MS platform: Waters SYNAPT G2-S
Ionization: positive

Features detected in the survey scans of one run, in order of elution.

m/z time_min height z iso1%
258.135 12.25 2.1e2 - -
166.108 12.25 2.1e2 - -
845.685 12.25 2.0e2 - -
183.093 12.25 1.8e2 - -
368.421 12.25 1.8e2 - -
239.126 12.25 1.6e2 - -
155.117 12.25 1.4e2 - -
241.102 12.25 1.3e2 - -
824.757 12.30 4.3e2 - -
305.169 12.30 2.7e2 - -
216.921 12.30 2.4e2 - -
195.121 12.30 2.0e2 - -
191.116 12.30 1.3e2 - -
319.223 12.30 8.9e1 - -
163.096 12.36 4.7e2 - -
304.298 12.36 3.2e2 - -
325.196 12.36 2.2e2 - -
312.257 12.36 2.1e2 - -
263.196 12.36 1.9e2 - -
307.151 12.36 1.8e2 - -
303.138 12.36 1.4e2 - -
283.183 12.36 1.2e2 - -
553.383 12.44 1.6e3 - -
354.282 12.44 4.7e2 - -
231.118 12.44 4.5e2 - -
341.266 12.44 3.5e2 - -
220.109 12.44 2.8e2 - -
269.135 12.44 2.6e2 - -
399.247 12.44 2.5e2 - -
361.238 12.44 2.1e2 - -
162.127 12.44 2.1e2 - -
267.116 12.44 1.9e2 - -
215.153 12.44 1.7e2 - -
717.557 12.44 1.4e2 - -
521.375 12.49 1.6e3 - -
336.125 12.49 3.9e2 - -
207.097 12.49 3.5e2 - -
139.097 12.49 3.3e2 - -
149.106 12.49 2.8e2 - -
299.144 12.49 2.4e2 - -
235.130 12.49 2.4e2 - -
265.139 12.49 2.2e2 - -
207.123 12.49 2.1e2 - -
171.119 12.49 2.1e2 - -
235.165 12.49 2.1e2 - -
163.122 12.49 2.1e2 - -
338.105 12.49 2.0e2 - -
178.096 12.49 2.0e2 - -
100.075 12.49 1.9e2 - -
684.195 12.57 2.3e3 - -
685.197 12.57 1.6e3 - -
686.195 12.57 1.6e3 1 37
155.153 12.57 2.7e2 - -
429.314 12.57 2.6e2 - -
192.137 12.57 2.0e2 - -
123.099 12.57 1.8e2 - -
443.329 12.57 1.7e2 - -
152.117 12.63 4.2e2 - -
285.129 12.63 4.2e2 - -
220.112 12.63 3.8e2 - -
165.101 12.63 3.5e2 - -
136.086 12.63 2.8e2 - -
284.329 12.63 2.6e2 - -
467.200 12.70 1.3e3 1 21
771.603 12.70 5.2e2 1 28
164.117 12.70 3.5e2 - -
579.520 12.70 3.4e2 - -
551.499 12.70 3.1e2 - -
191.127 12.70 2.7e2 - -
689.487 12.70 2.7e2 - -
139.123 12.70 2.4e2 - -
126.066 12.70 2.3e2 - -
180.100 12.70 2.3e2 - -
163.085 12.70 1.9e2 - -
125.082 12.76 1.8e3 - -
187.125 12.76 8.5e2 - -
214.251 12.76 2.7e2 - -
321.162 12.76 2.5e2 - -
156.079 12.76 2.5e2 - -
133.076 12.76 2.4e2 - -
601.516 12.76 2.3e2 - -
132.079 12.76 2.3e2 - -
689.529 12.76 2.2e2 - -
252.122 12.76 1.7e2 - -
177.101 12.76 1.5e2 - -
271.150 12.82 7.5e2 - -
259.149 12.82 3.3e2 - -
178.133 12.82 2.4e2 - -
773.615 12.82 2.2e2 - -
262.178 12.82 2.2e2 - -
319.220 12.82 1.9e2 - -
243.119 12.90 6.8e2 - -
187.094 12.90 5.6e2 - -
153.113 12.90 2.7e2 - -
203.127 12.90 2.6e2 - -
327.247 12.90 2.5e2 - -
329.155 12.90 2.3e2 - -
299.180 12.90 2.0e2 - -
191.103 12.90 1.8e2 - -
552.501 12.90 1.7e2 - -
745.592 12.95 4.6e2 1 61
139.086 12.95 3.2e2 - -
226.158 12.95 2.5e2 - -
180.112 12.95 2.4e2 - -
291.190 12.95 2.3e2 - -
308.204 12.95 2.3e2 - -
629.547 12.95 2.2e2 - -
149.022 12.95 2.0e2 - -
136.074 12.95 1.7e2 - -
349.178 12.95 1.6e2 - -
280.094 13.03 2.7e2 - -
249.181 13.03 2.3e2 - -
387.135 13.03 2.2e2 - -
175.083 13.03 2.1e2 - -
217.081 13.03 1.8e2 - -
275.158 13.03 1.5e2 - -
122.070 13.03 1.2e2 - -
138.102 13.09 7.5e2 - -
717.553 13.09 1.9e2 - -
153.102 13.09 1.7e2 - -
261.128 13.16 1.1e3 - -
201.072 13.16 8.7e2 - -
337.099 13.16 5.0e2 - -
355.277 13.16 4.8e2 - -
216.128 13.16 4.0e2 - -
273.128 13.16 3.8e2 - -
337.231 13.16 3.5e2 - -
251.123 13.16 3.3e2 - -
325.193 13.16 2.6e2 - -
172.110 13.16 2.5e2 - -
259.166 13.16 2.4e2 - -
442.296 13.16 2.0e2 - -
307.148 13.16 1.7e2 - -
273.165 13.22 2.3e3 - -
339.155 13.22 1.5e3 - -
184.888 13.22 9.0e2 - -
315.175 13.22 8.9e2 - -
289.152 13.22 4.5e2 - -
102.127 13.22 4.4e2 - -
150.102 13.22 4.3e2 - -
235.127 13.22 2.0e2 - -
165.138 13.22 2.0e2 - -
213.110 13.28 1.5e3 - -
443.201 13.28 1.4e3 - -
110.071 13.28 8.0e2 - -
341.264 13.28 6.8e2 - -
233.076 13.28 5.0e2 - -
226.156 13.28 1.7e2 - -
231.122 13.36 1.7e3 - -
158.095 13.36 1.2e3 - -
105.953 13.36 1.1e3 - -
107.966 13.36 8.7e2 - -
146.979 13.36 6.6e2 - -
125.071 13.36 6.3e2 - -
134.070 13.36 3.6e2 - -
144.981 13.42 1.1e3 - -
290.072 13.42 3.9e2 - -
122.963 13.50 9.9e2 - -
133.063 13.50 6.6e2 - -
108.961 13.55 1.7e3 - -
230.888 13.63 1.6e3 - -
104.008 13.63 3.6e2 - -
140.987 13.63 3.2e2 - -
136.929 13.69 1.1e3 - -
111.968 13.69 9.5e2 - -
109.968 13.69 9.0e2 - -
162.937 13.69 5.2e2 - -
181.985 13.69 4.3e2 - -
160.963 13.69 4.2e2 - -
106.992 13.69 2.6e2 - -
127.979 13.75 3.5e2 - -
137.945 13.75 2.9e2 - -
246.861 13.75 2.7e2 - -
231.958 13.75 2.1e2 - -
141.958 13.82 2.2e3 - -
172.976 13.82 1.0e3 - -
135.991 13.82 6.4e2 - -
177.899 13.82 3.9e2 - -
206.946 13.82 3.4e2 - -
201.925 13.82 3.3e2 - -
155.957 13.82 3.3e2 - -
216.928 13.82 3.3e2 - -
147.450 13.82 1.8e2 - -
234.861 13.88 6.8e2 - -
101.939 13.88 6.5e2 - -
303.881 13.88 4.2e2 - -
196.408 13.88 3.8e2 - -
172.860 13.88 3.6e2 - -
213.887 13.88 3.6e2 - -
339.828 13.88 3.5e2 - -
168.923 13.88 3.4e2 - -
337.859 13.88 2.0e2 - -
124.977 13.88 1.6e2 - -
131.949 13.96 1.0e3 - -
411.752 13.96 5.9e2 1 44
321.882 13.96 4.7e2 - -
183.915 13.96 4.6e2 - -
258.884 13.96 4.3e2 - -
127.972 13.96 3.1e2 - -
322.886 13.96 3.0e2 - -
